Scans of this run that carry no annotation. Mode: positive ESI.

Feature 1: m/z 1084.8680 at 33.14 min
247.058 1.000, 173.021 0.468,
98.985 0.292, 155.010 0.020,
229.046 0.011

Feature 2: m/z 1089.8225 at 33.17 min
269.039 1.000, 1089.822 0.646,
543.306 0.304, 176.992 0.182,
815.557 0.034, 195.004 0.025,
935.829 0.025, 523.462 0.018,
257.807 0.018, 287.034 0.017,
739.550 0.017, 547.761 0.016,
639.489 0.016, 639.104 0.016

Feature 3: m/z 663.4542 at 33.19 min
495.265 1.000, 551.328 0.909,
607.391 0.830, 663.452 0.648,
439.205 0.220, 492.503 0.041,
325.902 0.041, 110.860 0.037,
110.918 0.036, 131.973 0.034,
652.729 0.034, 415.293 0.032,
70.971 0.032, 405.407 0.032

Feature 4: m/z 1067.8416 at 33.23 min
247.058 1.000, 173.021 0.597,
98.985 0.385, 712.791 0.047,
325.925 0.038, 443.669 0.034,
443.246 0.034, 325.654 0.032,
639.808 0.031, 196.926 0.031,
638.613 0.031, 443.449 0.031,
948.729 0.030, 110.866 0.030

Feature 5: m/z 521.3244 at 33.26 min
247.058 1.000, 173.021 0.864,
98.985 0.583, 330.844 0.081,
191.083 0.036, 95.086 0.033,
356.779 0.033, 210.095 0.032,
197.059 0.032, 197.022 0.031,
132.014 0.030, 108.027 0.030,
196.928 0.029, 196.994 0.029

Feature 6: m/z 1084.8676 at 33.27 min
247.058 1.000, 173.021 0.517,
98.984 0.284, 155.010 0.022,
712.824 0.016, 638.974 0.015,
638.176 0.014, 638.573 0.013,
998.634 0.012, 249.283 0.011,
331.406 0.011, 197.174 0.010

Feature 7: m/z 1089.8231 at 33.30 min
269.040 1.000, 1089.825 0.565,
543.307 0.324, 176.993 0.238,
815.553 0.058, 689.735 0.054,
923.310 0.047, 190.080 0.047,
152.164 0.045, 318.018 0.044,
110.876 0.041

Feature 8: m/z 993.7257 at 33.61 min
993.724 1.000, 288.984 0.152,
270.975 0.088, 443.154 0.084,
207.831 0.064, 613.558 0.062,
824.062 0.062, 766.761 0.059,
137.872 0.052, 196.891 0.051,
325.993 0.049, 110.901 0.044

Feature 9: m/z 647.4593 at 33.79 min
647.461 1.000, 338.342 0.114,
310.310 0.091, 197.106 0.084,
441.293 0.083, 639.178 0.075,
463.489 0.073, 522.270 0.069,
326.010 0.066, 159.797 0.066,
369.951 0.063, 288.042 0.062,
306.225 0.062, 189.147 0.062

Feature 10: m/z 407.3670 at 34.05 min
407.373 1.000, 361.328 0.186,
81.070 0.141, 109.101 0.128,
95.086 0.112, 149.132 0.098,
215.180 0.078, 69.071 0.074,
187.149 0.073, 137.132 0.072,
147.116 0.069, 177.164 0.067,
368.387 0.066, 330.332 0.063

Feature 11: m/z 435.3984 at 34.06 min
435.399 1.000, 81.070 0.184,
69.071 0.145, 109.101 0.116,
149.132 0.114, 131.969 0.086,
215.178 0.080, 197.040 0.079,
95.086 0.077, 70.984 0.076,
255.209 0.072, 110.884 0.071,
121.101 0.071, 131.897 0.070

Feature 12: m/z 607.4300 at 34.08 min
607.431 1.000, 62.061 0.114,
200.062 0.106, 197.082 0.076,
443.302 0.068, 442.847 0.068,
246.162 0.062, 451.356 0.062,
325.830 0.059, 221.102 0.055,
219.835 0.053, 357.914 0.050,
130.134 0.049, 126.970 0.046

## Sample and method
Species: Natronolimnobius baerhuensis
Acquired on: Q Exactive
Material: archaeal cells, intact polar lipids
Strain: JCM 12253
Study: Lipidome of archaea From Hypersaline Lakes1
Repository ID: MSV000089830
